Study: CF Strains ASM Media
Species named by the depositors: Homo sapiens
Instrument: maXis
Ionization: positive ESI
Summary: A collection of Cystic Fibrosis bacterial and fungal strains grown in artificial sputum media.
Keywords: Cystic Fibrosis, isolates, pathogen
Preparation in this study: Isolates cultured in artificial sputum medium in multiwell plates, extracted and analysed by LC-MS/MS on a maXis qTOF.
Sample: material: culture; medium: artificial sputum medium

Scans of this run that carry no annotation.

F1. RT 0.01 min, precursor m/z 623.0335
moz = 267.9473 | h = 11
moz = 286.9431 | h = 11
moz = 290.0029 | h = 11
moz = 291.9419 | h = 10
moz = 331.9576 | h = 9
moz = 351.9618 | h = 22
moz = 353.9616 | h = 9
moz = 393.9755 | h = 21
moz = 395.9639 | h = 12
moz = 413.9818 | h = 13
moz = 415.9752 | h = 15
moz = 455.9872 | h = 14
moz = 457.9855 | h = 16
moz = 475.9942 | h = 25
moz = 477.9914 | h = 29
moz = 478.9962 | h = 14
moz = 498.0206 | h = 9
moz = 540.0084 | h = 100
moz = 541.0042 | h = 12
moz = 558.0148 | h = 52
moz = 559.0256 | h = 10
moz = 623.0328 | h = 79

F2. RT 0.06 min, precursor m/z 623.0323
moz = 288.9261 | h = 10
moz = 289.9431 | h = 9
moz = 290.9291 | h = 12
moz = 331.9545 | h = 16
moz = 333.0031 | h = 9
moz = 351.9594 | h = 15
moz = 353.9561 | h = 9
moz = 373.9557 | h = 9
moz = 374.0467 | h = 10
moz = 393.9762 | h = 28
moz = 414.9767 | h = 15
moz = 415.9736 | h = 19
moz = 455.9892 | h = 17
moz = 457.9848 | h = 15
moz = 475.9927 | h = 17
moz = 477.9888 | h = 32
moz = 540.0051 | h = 100
moz = 541.0157 | h = 21
moz = 542.0053 | h = 15
moz = 558.0211 | h = 35
moz = 559.0164 | h = 9
moz = 623.0334 | h = 95

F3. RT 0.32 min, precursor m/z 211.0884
moz = 134.0913 | h = 3
moz = 142.0561 | h = 9
moz = 144.0678 | h = 5
moz = 156.0735 | h = 3
moz = 167.0605 | h = 8
moz = 168.0090 | h = 3
moz = 168.0700 | h = 100
moz = 169.0721 | h = 22
moz = 181.0766 | h = 4
moz = 182.0854 | h = 9
moz = 183.0933 | h = 18
moz = 184.0946 | h = 5
moz = 196.0644 | h = 22
moz = 197.0660 | h = 4
moz = 200.0658 | h = 4
moz = 211.0872 | h = 29

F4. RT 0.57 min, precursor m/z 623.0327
moz = 243.9441 | h = 8
moz = 248.9182 | h = 10
moz = 288.9298 | h = 13
moz = 289.9430 | h = 15
moz = 290.9264 | h = 16
moz = 291.9374 | h = 10
moz = 331.9557 | h = 24
moz = 351.9612 | h = 9
moz = 393.9716 | h = 16
moz = 395.9668 | h = 9
moz = 413.9787 | h = 24
moz = 414.0314 | h = 9
moz = 415.9745 | h = 9
moz = 455.9904 | h = 14
moz = 475.9947 | h = 19
moz = 477.9916 | h = 65
moz = 478.5491 | h = 9
moz = 528.3273 | h = 8
moz = 540.0066 | h = 100
moz = 541.0189 | h = 22
moz = 558.0151 | h = 36
moz = 623.0347 | h = 77

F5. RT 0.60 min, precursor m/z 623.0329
moz = 125.9951 | h = 9
moz = 129.9460 | h = 8
moz = 152.8092 | h = 8
moz = 287.9481 | h = 9
moz = 292.9228 | h = 13
moz = 310.9975 | h = 8
moz = 331.9628 | h = 12
moz = 351.9620 | h = 9
moz = 393.9738 | h = 21
moz = 395.9604 | h = 10
moz = 400.9768 | h = 8
moz = 413.9799 | h = 15
moz = 415.9684 | h = 10
moz = 455.9977 | h = 36
moz = 457.9859 | h = 9
moz = 475.9969 | h = 18
moz = 477.9883 | h = 37
moz = 478.9786 | h = 11
moz = 540.0053 | h = 100
moz = 541.0156 | h = 14
moz = 558.0132 | h = 22
moz = 623.0333 | h = 74

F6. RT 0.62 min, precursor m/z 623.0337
moz = 66.0704 | h = 9
moz = 125.9913 | h = 21
moz = 233.0733 | h = 9
moz = 245.9344 | h = 9
moz = 291.9467 | h = 9
moz = 292.9293 | h = 10
moz = 329.9564 | h = 11
moz = 331.9561 | h = 27
moz = 372.9602 | h = 9
moz = 393.9729 | h = 26
moz = 411.9832 | h = 9
moz = 413.9729 | h = 19
moz = 415.9728 | h = 16
moz = 455.9902 | h = 23
moz = 475.9949 | h = 25
moz = 477.9909 | h = 43
moz = 478.9787 | h = 16
moz = 494.0091 | h = 11
moz = 540.0098 | h = 100
moz = 541.0091 | h = 10
moz = 558.0185 | h = 40
moz = 623.0344 | h = 97

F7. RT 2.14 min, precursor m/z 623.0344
moz = 125.9914 | h = 11
moz = 247.9368 | h = 11
moz = 267.9436 | h = 10
moz = 269.9469 | h = 11
moz = 311.9439 | h = 9
moz = 351.2615 | h = 9
moz = 351.9621 | h = 11
moz = 393.9740 | h = 11
moz = 413.9758 | h = 14
moz = 415.9727 | h = 14
moz = 435.9820 | h = 11
moz = 455.9881 | h = 21
moz = 457.9843 | h = 11
moz = 475.9974 | h = 17
moz = 477.9928 | h = 22
moz = 479.0004 | h = 13
moz = 540.0089 | h = 74
moz = 541.0029 | h = 13
moz = 558.0210 | h = 35
moz = 560.0222 | h = 14
moz = 602.0203 | h = 12
moz = 623.0334 | h = 100

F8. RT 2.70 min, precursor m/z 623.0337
moz = 125.9958 | h = 12
moz = 183.0196 | h = 14
moz = 243.2421 | h = 13
moz = 331.9568 | h = 29
moz = 333.9548 | h = 16
moz = 351.9607 | h = 27
moz = 352.0180 | h = 14
moz = 374.9590 | h = 13
moz = 393.9688 | h = 25
moz = 413.9787 | h = 23
moz = 415.9697 | h = 28
moz = 455.9909 | h = 14
moz = 475.9947 | h = 40
moz = 477.9955 | h = 52
moz = 478.9915 | h = 16
moz = 540.0097 | h = 100
moz = 540.9945 | h = 14
moz = 558.0201 | h = 28
moz = 558.0273 | h = 43
moz = 559.0277 | h = 23
moz = 602.0255 | h = 15
moz = 623.0331 | h = 100

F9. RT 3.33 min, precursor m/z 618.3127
moz = 86.0600 | h = 17
moz = 143.1214 | h = 20
moz = 215.1440 | h = 21
moz = 227.1052 | h = 58
moz = 227.9873 | h = 18
moz = 269.9319 | h = 24
moz = 340.1985 | h = 18
moz = 342.1685 | h = 49
moz = 345.8830 | h = 18
moz = 350.9478 | h = 19
moz = 368.1343 | h = 18
moz = 388.1363 | h = 17
moz = 393.9738 | h = 20
moz = 413.9772 | h = 34
moz = 415.9720 | h = 30
moz = 416.9551 | h = 19
moz = 455.9798 | h = 24
moz = 475.9943 | h = 44
moz = 477.9945 | h = 28
moz = 540.0103 | h = 100
moz = 558.0234 | h = 48
moz = 609.7644 | h = 18

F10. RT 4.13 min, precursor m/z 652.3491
moz = 120.0825 | h = 12
moz = 191.1183 | h = 37
moz = 201.0605 | h = 11
moz = 219.1130 | h = 39
moz = 220.1213 | h = 10
moz = 258.1431 | h = 11
moz = 263.0495 | h = 12
moz = 277.1171 | h = 10
moz = 291.1098 | h = 13
moz = 312.2014 | h = 12
moz = 348.1557 | h = 100
moz = 348.1891 | h = 12
moz = 349.1618 | h = 12
moz = 350.1516 | h = 11
moz = 364.8884 | h = 15
moz = 422.2448 | h = 19
moz = 429.8188 | h = 11
moz = 433.2480 | h = 12
moz = 461.2390 | h = 20
moz = 498.0471 | h = 10
moz = 504.9961 | h = 12
moz = 515.9094 | h = 11

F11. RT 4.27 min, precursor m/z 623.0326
moz = 204.9662 | h = 15
moz = 269.9396 | h = 11
moz = 285.9572 | h = 10
moz = 289.9432 | h = 18
moz = 291.9447 | h = 14
moz = 333.9633 | h = 16
moz = 352.9416 | h = 14
moz = 374.9701 | h = 11
moz = 391.9741 | h = 10
moz = 393.9716 | h = 33
moz = 413.9756 | h = 18
moz = 415.9759 | h = 23
moz = 426.8771 | h = 11
moz = 455.9882 | h = 17
moz = 457.9871 | h = 15
moz = 475.9905 | h = 19
moz = 477.9871 | h = 55
moz = 478.9941 | h = 12
moz = 540.0074 | h = 91
moz = 541.0100 | h = 23
moz = 558.0219 | h = 27
moz = 623.0307 | h = 100

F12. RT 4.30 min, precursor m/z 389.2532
moz = 93.0434 | h = 12
moz = 98.9757 | h = 9
moz = 120.0774 | h = 10
moz = 123.1133 | h = 12
moz = 149.0243 | h = 54
moz = 166.9800 | h = 11
moz = 205.1284 | h = 18
moz = 214.9517 | h = 12
moz = 216.1239 | h = 12
moz = 247.0450 | h = 10
moz = 250.1573 | h = 11
moz = 260.1110 | h = 10
moz = 276.0739 | h = 12
moz = 290.0796 | h = 15
moz = 292.3422 | h = 11
moz = 293.1245 | h = 11
moz = 294.1020 | h = 15
moz = 343.1271 | h = 11
moz = 362.1443 | h = 10
moz = 374.1429 | h = 10
moz = 387.2297 | h = 15
moz = 389.2540 | h = 100
